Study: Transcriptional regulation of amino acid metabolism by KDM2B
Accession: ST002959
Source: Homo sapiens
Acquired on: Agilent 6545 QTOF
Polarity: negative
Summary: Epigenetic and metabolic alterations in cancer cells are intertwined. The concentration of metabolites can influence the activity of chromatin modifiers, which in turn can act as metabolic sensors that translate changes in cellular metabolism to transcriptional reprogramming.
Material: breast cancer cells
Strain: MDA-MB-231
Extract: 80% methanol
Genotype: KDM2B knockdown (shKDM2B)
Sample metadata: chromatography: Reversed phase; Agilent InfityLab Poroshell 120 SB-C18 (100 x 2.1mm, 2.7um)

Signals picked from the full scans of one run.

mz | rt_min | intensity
429.017 | 14.09 | 7.8e4
293.069 | 14.09 | 4.8e4
631.022 | 14.09 | 3.8e4
583.041 | 14.10 | 1.7e5
531.028 | 14.10 | 1.1e5
303.056 | 14.10 | 9.2e4
361.010 | 14.10 | 5.7e4
513.018 | 14.11 | 9.9e4
557.025 | 14.11 | 7.8e4
356.980 | 14.11 | 7.5e4
300.992 | 14.11 | 4.6e4
741.039 | 14.11 | 3.6e4
540.992 | 14.12 | 6.7e4
603.008 | 14.12 | 6.0e4
681.039 | 14.12 | 3.7e4
297.117 | 14.14 | 2.1e5
567.008 | 14.14 | 8.1e4
265.142 | 14.14 | 7.5e4
245.066 | 14.14 | 7.4e4
495.008 | 14.15 | 9.7e4
545.042 | 14.15 | 9.2e4
194.030 | 14.15 | 7.8e4
645.018 | 14.15 | 5.8e4
671.036 | 14.15 | 5.4e4
344.997 | 14.15 | 5.0e4
570.027 | 14.15 | 3.8e4
385.011 | 14.16 | 6.7e4
257.005 | 14.16 | 3.5e4
587.014 | 14.17 | 1.6e5
553.013 | 14.17 | 8.9e4
346.177 | 14.17 | 4.4e4
663.008 | 14.17 | 4.0e4
424.119 | 14.18 | 2.0e5
513.036 | 14.18 | 9.9e4
575.016 | 14.18 | 7.5e4
667.022 | 14.18 | 3.3e4
507.027 | 14.19 | 7.8e4
431.014 | 14.19 | 7.7e4
263.165 | 14.19 | 7.5e4
470.124 | 14.19 | 5.9e4
641.044 | 14.19 | 4.6e4
689.025 | 14.19 | 3.7e4
239.034 | 14.19 | 3.5e4
541.030 | 14.20 | 7.8e4
621.038 | 14.20 | 5.6e4
723.049 | 14.20 | 3.5e4
569.024 | 14.21 | 1.8e5
339.163 | 14.21 | 1.3e5
611.035 | 14.21 | 1.0e5
376.985 | 14.21 | 4.9e4
228.990 | 14.21 | 4.2e4
597.018 | 14.22 | 1.3e5
539.016 | 14.22 | 7.7e4
571.041 | 14.22 | 6.1e4
329.197 | 14.22 | 4.1e4
103.023 | 14.23 | 8.4e4
365.005 | 14.24 | 4.6e4
160.975 | 14.26 | 5.8e4
699.029 | 14.26 | 3.6e4
511.021 | 14.27 | 1.1e5
629.026 | 14.27 | 9.4e4
475.001 | 14.27 | 7.0e4
595.042 | 14.27 | 6.3e4
617.026 | 14.27 | 6.0e4
685.052 | 14.27 | 3.8e4
301.166 | 14.27 | 3.4e4
577.012 | 14.28 | 7.5e4
333.037 | 14.28 | 5.7e4
287.223 | 14.29 | 9.4e4
615.049 | 14.29 | 9.3e4
495.028 | 14.29 | 8.0e4
380.998 | 14.29 | 6.0e4
609.020 | 14.29 | 5.6e4
635.015 | 14.29 | 5.6e4
663.030 | 14.29 | 3.4e4
453.287 | 14.30 | 1.6e5
639.067 | 14.30 | 4.8e4
102.955 | 14.31 | 9.2e4
449.005 | 14.31 | 8.4e4
331.213 | 14.31 | 3.4e4
535.002 | 14.32 | 8.6e4
513.037 | 14.32 | 8.1e4
289.073 | 14.32 | 8.0e4
461.005 | 14.32 | 7.5e4
362.988 | 14.32 | 4.1e4
259.192 | 14.32 | 4.0e4
315.007 | 14.32 | 3.7e4
201.149 | 14.33 | 2.0e5
565.049 | 14.33 | 1.3e5
173.027 | 14.34 | 1.4e5
301.121 | 14.34 | 6.2e4
227.165 | 14.34 | 5.9e4
447.135 | 14.35 | 1.1e5
529.031 | 14.37 | 9.7e4
535.021 | 14.37 | 7.9e4
395.244 | 14.37 | 7.5e4
428.998 | 14.37 | 6.4e4
253.010 | 14.37 | 3.5e4
502.995 | 14.38 | 8.3e4
543.026 | 14.38 | 7.5e4
639.029 | 14.38 | 5.5e4
173.117 | 14.38 | 1.6e5
351.009 | 14.38 | 6.2e4
641.025 | 14.38 | 5.0e4
257.005 | 14.38 | 3.5e4
543.047 | 14.39 | 7.5e4
385.011 | 14.39 | 6.3e4
659.034 | 14.39 | 3.9e4
327.164 | 14.40 | 1.5e5
405.016 | 14.40 | 1.2e5
615.048 | 14.40 | 1.1e5
651.028 | 14.40 | 1.0e5
432.992 | 14.40 | 7.2e4
357.228 | 14.40 | 7.0e4
589.032 | 14.40 | 6.8e4
161.044 | 14.40 | 5.1e4
673.052 | 14.40 | 3.5e4
495.008 | 14.41 | 9.4e4
511.021 | 14.41 | 8.9e4
540.991 | 14.41 | 7.6e4
283.192 | 14.41 | 6.5e4
625.052 | 14.41 | 6.4e4
287.040 | 14.42 | 4.7e4
390.240 | 14.43 | 6.6e4
645.039 | 14.43 | 5.4e4
238.995 | 14.43 | 3.7e4
721.032 | 14.43 | 3.5e4
453.287 | 14.44 | 3.1e5
285.207 | 14.44 | 1.2e5
433.011 | 14.44 | 7.8e4
291.160 | 14.44 | 7.5e4
331.249 | 14.44 | 4.8e4
507.008 | 14.45 | 6.4e4
241.145 | 14.45 | 5.4e4
361.010 | 14.45 | 4.8e4
278.057 | 14.45 | 3.9e4
595.042 | 14.46 | 7.9e4
229.181 | 14.46 | 4.8e4
311.223 | 14.46 | 4.4e4
667.023 | 14.46 | 3.9e4
757.050 | 14.46 | 3.6e4
102.955 | 14.47 | 9.1e4
380.997 | 14.48 | 4.8e4
601.031 | 14.48 | 1.6e5
549.017 | 14.48 | 1.2e5
567.008 | 14.48 | 9.7e4
419.013 | 14.48 | 8.7e4
599.016 | 14.48 | 8.3e4
585.019 | 14.48 | 8.2e4
349.056 | 14.48 | 7.8e4
639.027 | 14.48 | 3.9e4
615.007 | 14.49 | 9.6e4
535.002 | 14.49 | 8.4e4
679.021 | 14.49 | 6.7e4
385.011 | 14.49 | 5.2e4
639.068 | 14.49 | 5.0e4
376.985 | 14.49 | 4.7e4
645.016 | 14.49 | 4.1e4
707.054 | 14.49 | 3.9e4
673.032 | 14.49 | 3.7e4
471.008 | 14.50 | 8.5e4
351.182 | 14.50 | 5.4e4
329.004 | 14.50 | 4.7e4
377.004 | 14.50 | 4.3e4
470.989 | 14.51 | 6.5e4
293.140 | 14.51 | 5.4e4
289.087 | 14.52 | 1.5e5
475.021 | 14.52 | 7.8e4
535.020 | 14.52 | 7.2e4
430.995 | 14.52 | 6.3e4
162.982 | 14.52 | 6.1e4
407.077 | 14.53 | 1.3e5
329.197 | 14.53 | 6.8e4
365.024 | 14.53 | 4.6e4
296.617 | 14.54 | 7.1e4
529.011 | 14.55 | 8.5e4
459.009 | 14.55 | 6.1e4
621.036 | 14.55 | 4.6e4
605.004 | 14.56 | 1.0e5
497.004 | 14.56 | 8.6e4
535.002 | 14.56 | 7.8e4
463.002 | 14.56 | 7.7e4
657.060 | 14.56 | 5.3e4
286.997 | 14.56 | 5.1e4
229.144 | 14.56 | 4.3e4
455.096 | 14.57 | 1.8e5
417.059 | 14.57 | 1.7e5
633.037 | 14.57 | 1.2e5
454.100 | 14.57 | 9.6e4
637.012 | 14.57 | 9.2e4
665.044 | 14.57 | 8.8e4
572.999 | 14.57 | 8.8e4
411.089 | 14.57 | 8.5e4
647.014 | 14.57 | 8.2e4
661.032 | 14.57 | 8.0e4
543.026 | 14.57 | 7.0e4
287.040 | 14.57 | 5.3e4
689.025 | 14.57 | 4.3e4
238.072 | 14.57 | 4.2e4
707.054 | 14.57 | 4.0e4
